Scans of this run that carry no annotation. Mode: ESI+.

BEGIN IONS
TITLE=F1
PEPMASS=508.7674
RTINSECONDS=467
508.772 100
506.580 33
505.599 21
465.291 35
459.543 22
450.419 25
449.055 28
446.431 25
444.331 24
407.423 22
406.472 27
404.956 27
395.349 21
393.463 38
384.411 30
341.278 23
341.215 22
331.284 28
293.302 29
289.259 22
279.310 27
260.273 23
252.244 28
251.249 29
251.193 23
243.048 31
235.236 22
225.203 25
223.197 23
187.159 25
180.183 23
169.204 25
169.123 23
163.179 22
149.126 31
123.131 22
END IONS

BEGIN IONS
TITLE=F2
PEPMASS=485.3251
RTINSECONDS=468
485.326 100
482.340 30
469.522 30
439.469 36
421.513 29
411.027 47
405.898 45
395.000 30
366.173 33
357.401 31
351.323 37
345.350 30
342.964 30
334.353 40
321.357 33
321.036 34
313.297 31
313.262 33
303.337 36
285.268 34
268.240 37
261.251 31
254.245 31
248.264 44
233.031 44
232.775 38
225.254 34
215.220 37
207.207 39
187.227 39
183.153 35
177.203 33
177.164 30
146.130 34
135.116 53
101.104 44
END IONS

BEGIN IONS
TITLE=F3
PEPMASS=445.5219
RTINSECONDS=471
445.523 100
443.510 18
443.425 18
443.382 24
429.503 23
427.505 30
425.371 24
419.403 21
413.505 27
401.483 32
391.390 22
389.389 19
387.465 25
359.398 24
349.040 22
342.305 20
335.380 32
321.375 27
303.302 22
293.308 25
289.261 31
280.254 24
277.333 19
266.255 19
264.212 27
263.227 21
193.201 45
191.049 34
157.039 34
129.013 24
123.166 28
111.130 29
109.147 26
105.118 34
101.100 29
97.111 18
END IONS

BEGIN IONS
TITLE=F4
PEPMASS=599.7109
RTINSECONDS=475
599.715 100
597.643 15
561.622 20
557.558 17
505.551 24
447.498 19
386.396 19
357.784 21
346.057 17
343.359 15
343.331 24
338.203 22
331.365 18
305.298 15
279.208 15
265.288 15
261.286 17
251.199 19
249.209 18
245.256 15
244.300 18
239.292 16
239.172 18
222.250 14
211.174 14
209.201 14
197.158 15
195.192 15
185.214 19
175.207 20
166.198 15
166.170 26
161.164 18
117.140 37
108.129 18
101.138 19
END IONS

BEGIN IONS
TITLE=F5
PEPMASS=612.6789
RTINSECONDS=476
612.677 100
611.023 15
610.592 15
610.545 22
609.651 22
609.531 17
593.739 15
550.609 16
548.957 17
547.387 16
515.490 20
514.591 19
421.472 16
394.799 20
389.411 18
357.401 18
354.363 22
341.296 21
331.367 16
313.259 22
301.264 15
291.353 25
285.123 16
271.310 18
270.199 17
262.294 16
254.754 20
244.267 17
235.266 21
215.238 28
206.217 17
186.211 23
178.193 17
177.185 15
157.170 64
59.072 16
END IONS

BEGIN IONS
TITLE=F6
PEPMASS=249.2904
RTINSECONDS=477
223.150 16
177.142 30
174.214 25
168.118 32
167.115 22
158.181 28
158.075 30
153.016 21
141.040 30
135.111 100
135.003 14
131.063 20
125.112 29
123.131 25
123.092 22
118.002 15
99.035 25
46.064 53
END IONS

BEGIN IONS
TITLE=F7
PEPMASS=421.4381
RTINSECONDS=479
421.438 100
419.496 58
419.458 78
403.164 32
401.481 33
367.011 34
358.369 37
335.376 39
334.950 39
327.041 33
306.304 36
305.344 34
301.302 35
280.214 34
277.303 36
267.227 35
265.187 36
251.284 33
219.001 35
217.014 41
207.078 33
193.212 37
191.213 36
191.178 40
183.145 40
171.138 33
154.116 37
153.117 96
146.983 45
143.092 33
141.021 37
137.122 33
135.132 33
126.051 34
111.128 41
109.110 33
END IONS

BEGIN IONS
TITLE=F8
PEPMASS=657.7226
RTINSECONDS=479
655.672 8
655.424 9
623.549 16
621.644 9
528.536 10
527.531 19
473.453 7
471.437 39
465.467 8
433.367 30
421.476 12
417.355 9
416.353 11
415.356 62
405.333 8
389.144 7
373.382 9
353.419 9
324.327 22
323.960 7
323.325 100
307.270 8
268.242 9
267.238 96
264.251 8
257.254 8
255.050 9
230.038 9
219.265 8
187.192 7
173.128 7
165.191 8
165.158 7
163.180 20
153.125 7
147.147 7
END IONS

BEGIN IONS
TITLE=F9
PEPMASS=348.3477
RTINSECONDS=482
346.401 32
346.349 38
336.299 31
335.302 55
325.366 51
318.285 45
309.283 33
307.284 45
304.732 35
304.325 46
292.361 44
291.284 73
290.333 40
287.235 34
283.241 34
273.336 40
270.186 37
259.285 41
259.183 42
249.259 39
249.221 40
237.246 39
235.954 32
233.176 44
222.241 34
220.272 34
219.270 100
216.041 34
207.222 36
183.116 43
161.128 49
153.115 46
134.167 36
111.123 36
109.147 36
95.126 42
END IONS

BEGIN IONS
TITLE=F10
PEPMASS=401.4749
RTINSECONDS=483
401.477 20
399.420 23
386.439 20
362.370 20
359.360 31
354.386 30
347.331 22
345.379 19
343.340 23
336.989 29
323.154 32
318.274 20
292.239 20
286.325 28
249.287 20
243.017 30
233.252 29
227.221 20
222.149 27
220.278 20
215.001 20
209.080 33
193.118 24
176.037 23
172.218 30
164.992 24
159.166 30
154.995 25
154.126 33
153.118 100
149.117 29
135.109 25
127.899 26
119.136 54
111.052 27
108.948 35
END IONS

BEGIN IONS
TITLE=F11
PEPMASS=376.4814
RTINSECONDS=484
374.420 76
374.386 47
364.393 53
361.424 52
343.337 100
337.355 76
334.294 63
333.334 53
319.963 48
319.379 63
319.333 81
317.316 71
309.304 55
295.279 69
289.195 63
280.167 45
276.253 56
275.324 71
263.272 86
263.172 65
262.049 66
250.972 55
219.257 60
209.160 52
187.083 55
184.100 77
179.156 50
165.104 48
160.192 56
149.158 87
135.165 65
132.867 45
121.147 56
115.054 55
113.111 50
91.091 50
END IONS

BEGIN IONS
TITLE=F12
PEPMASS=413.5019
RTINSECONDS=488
413.504 53
411.500 24
373.388 22
337.347 23
326.243 22
320.333 24
295.309 21
244.300 33
241.248 24
239.157 26
232.244 21
229.227 26
216.194 19
213.161 25
211.163 35
205.241 25
203.105 20
196.184 21
193.203 24
193.156 28
191.183 20
184.157 29
183.140 27
183.081 23
182.193 32
174.211 33
153.119 100
151.175 30
148.194 24
129.135 22
125.109 23
121.149 26
109.149 39
109.108 23
95.125 28
83.013 22
END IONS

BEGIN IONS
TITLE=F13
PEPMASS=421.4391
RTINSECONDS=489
421.437 79
419.458 15
403.424 12
401.132 11
380.204 13
378.204 15
362.378 12
361.391 27
350.820 15
336.197 12
333.345 11
325.346 11
313.266 11
310.271 11
307.364 13
288.322 11
263.239 13
259.013 13
256.291 16
249.221 12
227.227 13
214.231 15
204.238 12
189.087 11
188.999 11
179.147 11
171.212 25
171.136 34
163.146 13
158.135 12
154.124 31
153.119 100
135.101 22
125.110 22
122.023 11
105.120 14
END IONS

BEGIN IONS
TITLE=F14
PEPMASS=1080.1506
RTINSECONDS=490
876.075 4
866.023 5
835.601 5
817.216 5
740.583 5
728.333 4
718.018 5
709.334 4
687.995 4
684.600 4
682.731 5
681.796 6
681.713 8
601.554 4
554.539 4
554.493 4
553.471 4
531.511 5
508.172 4
454.331 4
425.390 5
424.457 4
423.682 7
423.455 12
422.442 40
421.439 100
421.288 5
420.684 7
419.483 4
418.477 8
418.437 6
335.402 6
263.201 6
190.199 4
175.124 4
158.053 5
END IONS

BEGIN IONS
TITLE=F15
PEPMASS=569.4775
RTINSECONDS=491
569.484 100
569.478 88
530.762 24
512.592 32
488.594 23
459.542 21
449.241 22
428.402 25
395.329 24
393.459 23
382.415 29
361.306 27
343.374 21
333.374 24
327.379 23
295.015 26
278.281 22
269.205 24
267.282 29
255.263 23
227.052 43
225.206 21
217.184 21
205.252 27
183.215 24
177.165 26
175.187 22
175.019 25
160.185 23
157.875 28
155.161 24
153.159 29
141.149 26
137.118 21
131.136 28
121.148 21
END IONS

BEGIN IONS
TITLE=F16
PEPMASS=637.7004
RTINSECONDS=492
637.697 100
635.673 23
635.637 39
635.525 28
624.554 22
575.026 21
559.491 20
558.705 21
547.567 25
547.475 25
537.558 28
516.444 25
477.078 27
453.076 20
444.507 23
437.493 22
413.023 24
392.462 20
385.450 21
385.422 21
363.394 26
363.170 23
361.310 21
357.427 23
357.292 23
347.324 21
334.353 25
330.310 22
325.330 24
265.327 25
261.321 25
227.047 23
210.891 20
186.202 24
173.167 23
131.134 20
END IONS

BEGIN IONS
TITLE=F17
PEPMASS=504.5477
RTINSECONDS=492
504.547 100
501.526 13
501.464 16
469.733 14
448.465 22
444.499 56
415.365 11
392.429 11
392.370 16
390.355 15
389.815 12
349.416 12
335.365 13
332.329 22
327.088 13
280.211 15
254.248 12
254.214 13
249.218 11
239.197 14
236.233 11
234.202 11
233.018 19
198.165 11
197.161 12
192.200 11
180.157 17
175.185 11
171.138 11
165.035 11
161.201 14
153.159 14
149.121 12
121.154 16
109.106 11
88.051 17
END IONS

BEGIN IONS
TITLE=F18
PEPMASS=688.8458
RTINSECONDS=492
686.774 56
685.733 89
607.700 66
597.951 59
586.655 55
586.592 56
582.069 69
505.085 55
445.322 62
445.040 60
422.429 58
410.991 53
404.459 52
395.337 59
381.387 53
379.389 63
377.420 100
377.139 55
367.332 71
349.352 60
335.354 58
322.321 69
319.298 52
317.937 58
297.290 62
294.315 70
291.289 53
279.275 79
263.204 55
260.216 66
256.160 66
249.218 53
233.216 60
194.917 63
117.143 86
91.011 56
END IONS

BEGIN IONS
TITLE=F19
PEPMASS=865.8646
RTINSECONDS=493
863.834 8
736.175 9
690.169 8
666.622 9
604.996 9
582.674 8
569.522 8
561.687 8
556.518 8
555.829 9
554.500 35
553.579 8
553.496 100
529.100 8
517.602 8
513.052 9
488.431 7
467.534 9
423.424 9
403.056 7
394.387 8
381.369 11
371.314 8
351.331 7
350.320 9
340.260 7
335.329 8
323.276 7
308.688 11
289.046 8
235.199 8
227.055 10
225.209 10
193.062 7
159.035 8
139.165 8
END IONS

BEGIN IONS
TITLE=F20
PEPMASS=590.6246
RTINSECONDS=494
590.620 100
588.713 23
588.598 23
566.339 22
531.577 40
530.576 60
502.458 25
479.355 22
478.459 32
463.169 26
431.023 23
421.501 31
418.482 25
414.432 23
412.081 24
407.050 26
380.037 23
362.840 24
340.363 23
335.363 77
323.283 34
320.287 22
307.323 26
283.245 23
281.264 23
280.317 22
278.212 22
273.280 22
241.222 23
239.788 25
236.266 22
232.232 22
223.193 36
205.177 35
194.170 22
157.168 30
END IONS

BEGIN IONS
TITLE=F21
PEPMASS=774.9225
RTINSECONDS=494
745.477 16
715.747 14
645.646 15
618.475 17
615.642 14
577.860 14
571.571 17
505.546 16
503.431 24
463.456 17
462.560 14
461.541 16
459.517 15
456.450 14
423.470 14
422.441 41
421.439 100
420.476 17
420.435 14
419.499 17
418.469 15
411.157 16
394.435 14
380.340 15
367.298 17
362.393 18
354.757 18
351.361 15
335.366 15
327.286 14
269.199 15
265.194 15
259.266 16
163.110 15
141.050 16
109.114 16
END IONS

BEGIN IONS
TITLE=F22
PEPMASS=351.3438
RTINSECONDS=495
337.241 32
307.319 33
295.279 38
293.349 40
292.307 31
281.174 30
241.208 33
241.177 34
239.159 34
237.212 22
235.233 35
235.001 27
221.207 29
201.096 100
185.128 29
184.192 31
183.075 25
169.123 26
159.143 36
147.178 26
136.182 39
136.038 29
135.176 25
133.152 33
123.129 38
120.137 32
119.136 24
117.124 42
109.143 29
109.112 31
107.131 30
103.099 24
95.124 29
95.095 43
89.866 34
68.026 24
END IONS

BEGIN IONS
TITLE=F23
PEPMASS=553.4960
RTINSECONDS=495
553.495 100
551.592 30
533.469 18
516.557 17
508.553 17
505.577 23
489.535 20
468.750 18
467.867 20
449.486 24
439.281 18
429.425 20
420.374 18
407.387 22
392.378 18
379.715 19
379.383 25
379.350 17
372.431 20
371.210 16
351.100 26
347.309 17
337.380 26
335.371 19
298.933 20
292.249 17
291.355 26
287.322 18
270.202 18
249.225 22
245.191 21
226.250 17
217.216 25
177.209 17
173.151 19
149.160 18
END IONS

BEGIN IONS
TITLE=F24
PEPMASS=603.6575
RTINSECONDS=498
601.759 32
601.691 90
548.561 32
545.623 30
543.614 79
533.578 37
521.628 100
492.067 32
479.498 30
419.370 39
410.438 30
407.418 30
389.258 33
366.394 31
362.397 39
335.360 30
330.274 32
297.225 49
293.262 38
289.274 52
281.221 34
280.341 53
272.173 33
263.038 32
227.053 30
223.236 36
223.159 30
222.247 34
195.187 54
174.132 31
164.060 34
138.131 33
125.150 31
113.105 31
105.112 34
102.869 29
END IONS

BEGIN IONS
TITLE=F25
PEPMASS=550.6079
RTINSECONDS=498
548.583 55
548.109 44
507.553 40
481.492 40
479.429 45
477.417 38
446.486 40
445.003 47
439.006 46
438.406 51
437.408 100
409.286 50
397.338 39
396.438 44
378.389 47
377.426 43
376.452 43
368.313 56
351.390 43
347.050 47
337.327 42
336.325 40
335.336 51
279.232 47
277.280 43
276.284 50
263.275 38
235.230 44
197.874 41
197.138 38
194.204 38
190.202 38
179.183 39
169.157 39
159.183 49
131.125 39
END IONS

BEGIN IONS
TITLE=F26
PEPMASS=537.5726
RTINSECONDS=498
537.568 100
535.562 52
522.787 35
485.532 34
483.263 37
465.553 37
461.529 34
445.519 37
425.400 33
423.380 44
407.424 34
400.435 40
379.343 39
377.387 48
374.389 33
369.980 44
355.229 33
353.872 33
350.425 33
349.401 33
337.311 44
335.402 36
335.187 32
331.117 33
289.046 32
280.207 36
279.219 30
270.327 32
260.273 40
252.228 40
245.231 31
173.136 34
168.064 31
162.163 38
135.107 35
123.127 35
END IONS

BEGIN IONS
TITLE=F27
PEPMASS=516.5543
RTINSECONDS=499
516.555 100
513.539 13
488.990 13
477.770 15
470.078 11
460.471 12
457.511 16
456.504 26
416.242 14
408.457 12
405.419 13
404.385 35
396.386 13
356.998 13
356.408 14
344.331 36
317.315 19
288.252 14
286.257 12
267.259 19
266.251 28
250.250 12
249.290 15
248.235 41
230.214 13
220.226 12
213.166 19
207.939 12
207.147 13
195.145 20
192.211 17
175.185 11
165.127 13
156.132 12
147.142 12
133.156 13
END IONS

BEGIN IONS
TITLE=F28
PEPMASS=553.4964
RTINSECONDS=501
553.501 100
550.611 16
550.582 17
520.555 20
490.554 17
479.459 17
473.554 19
434.530 19
408.473 16
403.454 15
392.418 24
378.391 23
319.187 19
311.236 18
290.343 19
276.275 19
268.279 17
266.255 19
265.275 19
257.257 16
245.162 17
241.140 15
235.249 15
230.150 19
224.171 16
221.023 17
217.213 19
215.010 16
205.178 26
202.221 15
201.248 15
189.210 20
166.116 17
150.127 22
137.115 18
95.124 20
END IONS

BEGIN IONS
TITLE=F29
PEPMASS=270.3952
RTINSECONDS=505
255.126 38
254.262 36
237.224 25
231.182 42
225.242 38
219.269 71
209.108 34
197.130 41
187.181 30
186.169 45
166.170 56
159.073 51
156.065 41
155.171 44
149.134 32
146.164 58
139.120 17
135.174 32
135.134 47
134.162 49
133.159 40
109.149 100
105.114 48
70.012 41
END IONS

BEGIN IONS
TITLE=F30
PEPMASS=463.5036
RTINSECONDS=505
463.511 100
461.562 76
461.518 43
461.462 44
444.528 31
443.375 27
407.492 32
405.433 33
401.415 31
377.457 53
373.461 28
352.320 28
351.330 93
334.313 27
333.310 34
321.366 34
319.251 29
303.357 26
281.291 26
267.266 31
249.290 36
248.276 29
247.299 29
243.079 28
212.171 30
210.184 42
195.201 26
191.115 27
162.171 26
156.052 36
137.155 32
125.063 29
117.121 26
102.899 36
96.878 30
89.014 31
END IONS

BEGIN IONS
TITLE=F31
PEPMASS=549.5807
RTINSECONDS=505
549.579 100
547.609 23
521.473 14
508.780 14
490.576 11
490.546 31
489.528 25
488.445 11
476.457 12
464.716 11
438.433 20
438.401 15
437.403 20
434.497 13
430.481 12
422.339 12
419.364 14
393.398 12
378.386 52
377.357 41
361.439 15
336.324 26
319.358 13
313.342 26
313.026 11
304.290 12
299.732 12
295.325 18
287.312 11
280.284 13
276.274 16
263.249 12
251.196 12
225.176 19
223.159 11
165.165 11
END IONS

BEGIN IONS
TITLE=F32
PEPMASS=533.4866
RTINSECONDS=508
533.487 100
531.761 8
531.659 8
531.615 7
531.488 9
530.764 7
530.644 9
518.447 7
517.516 6
517.472 8
516.473 33
515.469 53
506.486 13
505.488 7
487.411 10
475.580 5
472.557 7
465.528 6
423.381 11
421.423 5
368.355 5
347.413 7
340.363 5
340.268 9
303.319 6
294.281 5
277.246 5
249.196 5
239.218 7
228.194 6
213.201 5
184.195 5
156.177 6
140.000 6
133.120 10
119.135 23
END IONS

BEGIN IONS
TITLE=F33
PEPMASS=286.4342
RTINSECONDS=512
284.284 28
276.293 33
260.209 33
260.042 32
242.297 47
240.232 27
227.260 47
215.007 19
209.005 39
201.178 40
196.206 50
194.959 51
193.206 41
187.047 44
184.189 34
183.113 36
181.184 51
169.090 38
165.145 41
160.137 38
150.156 52
145.169 56
134.153 53
132.148 17
131.924 21
130.130 36
122.155 44
121.154 100
117.119 57
114.138 12
107.129 51
102.129 37
95.124 38
92.095 52
72.004 44
67.986 19
END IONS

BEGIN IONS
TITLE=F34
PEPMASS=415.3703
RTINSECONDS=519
413.491 35
411.415 29
389.694 32
359.262 22
357.435 29
357.333 27
353.300 27
345.346 32
343.403 32
343.337 23
333.345 34
327.297 23
319.330 26
311.967 22
305.323 36
301.226 32
277.300 23
273.280 37
271.106 42
261.080 27
255.145 26
250.219 23
249.005 26
235.196 27
226.136 35
223.162 23
201.245 32
199.243 30
176.965 26
173.183 31
172.187 57
155.084 23
125.112 31
121.162 26
116.103 100
114.142 32
END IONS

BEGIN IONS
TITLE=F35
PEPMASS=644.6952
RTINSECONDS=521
644.690 100
642.686 58
616.482 31
603.639 33
585.688 33
580.634 33
577.602 36
533.587 31
518.454 41
511.538 34
461.352 40
439.398 43
437.435 31
403.448 44
338.350 32
338.038 35
323.337 33
323.251 32
321.307 34
320.291 34
319.326 31
307.281 43
301.022 33
267.227 36
265.301 36
261.186 31
251.233 39
246.251 31
226.229 31
219.009 35
187.184 34
185.198 33
END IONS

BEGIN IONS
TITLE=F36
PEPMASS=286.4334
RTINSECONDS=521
284.341 88
229.767 20
219.174 12
212.960 65
212.228 65
183.148 92
180.954 76
174.174 14
160.830 88
143.097 43
137.113 76
129.928 55
127.063 67
119.083 80
116.154 100
103.010 10
98.110 63
97.115 75
END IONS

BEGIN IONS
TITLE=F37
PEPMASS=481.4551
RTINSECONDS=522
481.461 100
479.570 30
479.486 37
479.479 55
464.755 42
419.427 32
370.298 34
349.352 32
337.340 30
323.363 45
323.294 31
322.353 43
289.069 37
288.244 34
275.202 34
263.233 38
251.227 36
247.311 30
225.212 38
219.266 30
215.009 32
199.237 31
191.156 31
154.109 34
153.162 37
147.142 32
143.114 32
139.134 29
135.176 30
133.122 36
123.131 29
119.138 35
111.088 29
109.148 41
107.088 31
101.100 34
END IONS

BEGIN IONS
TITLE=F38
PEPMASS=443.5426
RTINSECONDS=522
443.542 100
441.537 68
441.459 39
425.429 21
420.468 19
401.447 21
392.453 29
389.474 25
386.435 20
375.345 21
359.417 21
324.379 26
323.369 18
317.312 31
288.011 32
285.201 18
274.344 21
269.219 20
236.278 22
221.026 19
219.263 24
219.230 18
218.094 27
216.217 28
186.101 19
179.185 27
171.104 21
169.193 28
157.091 26
151.173 19
149.197 25
136.143 36
131.097 28
123.092 24
109.149 21
100.092 26
END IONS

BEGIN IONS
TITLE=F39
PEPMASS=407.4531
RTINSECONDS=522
405.473 79
405.389 54
377.364 100
355.128 60
347.409 70
347.339 68
345.394 63
325.394 67
321.307 61
319.358 53
306.977 61
296.278 54
295.285 53
281.258 74
279.279 60
265.177 63
253.285 77
235.263 65
221.168 54
212.246 60
211.203 70
209.126 81
197.200 53
183.143 54
181.160 82
179.223 56
179.143 63
177.166 72
175.216 82
165.119 56
153.088 61
135.153 63
121.157 77
121.114 56
99.094 81
95.122 63
END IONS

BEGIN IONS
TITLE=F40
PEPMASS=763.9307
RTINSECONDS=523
763.932 100
761.776 23
729.284 17
675.610 15
653.047 15
648.740 17
628.749 15
585.700 25
565.009 15
535.728 15
531.575 16
522.828 19
508.760 22
499.122 18
493.817 17
493.097 17
469.095 15
445.524 16
425.073 25
386.419 16
353.057 17
329.146 16
322.357 15
305.232 20
259.250 17
251.240 17
227.050 14
217.020 14
209.132 15
184.156 35
177.211 17
175.108 20
155.131 18
151.146 19
123.094 15
116.126 19
END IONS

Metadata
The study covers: Acropora, Porites
Instrument: maXis
Preparation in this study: Tissue discs extracted in 70% methanol/30% water; Bruker maXis qTOF, water-acetonitrile gradient with 0.1% formic acid, 0.5 ml/min, positive mode data-dependent MS/MS.
Transect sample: E
Extract: 70% methanol
Setting: Vostok island
Method: maXis qTOF positive mode
Material: coral or algae tissue disc
Data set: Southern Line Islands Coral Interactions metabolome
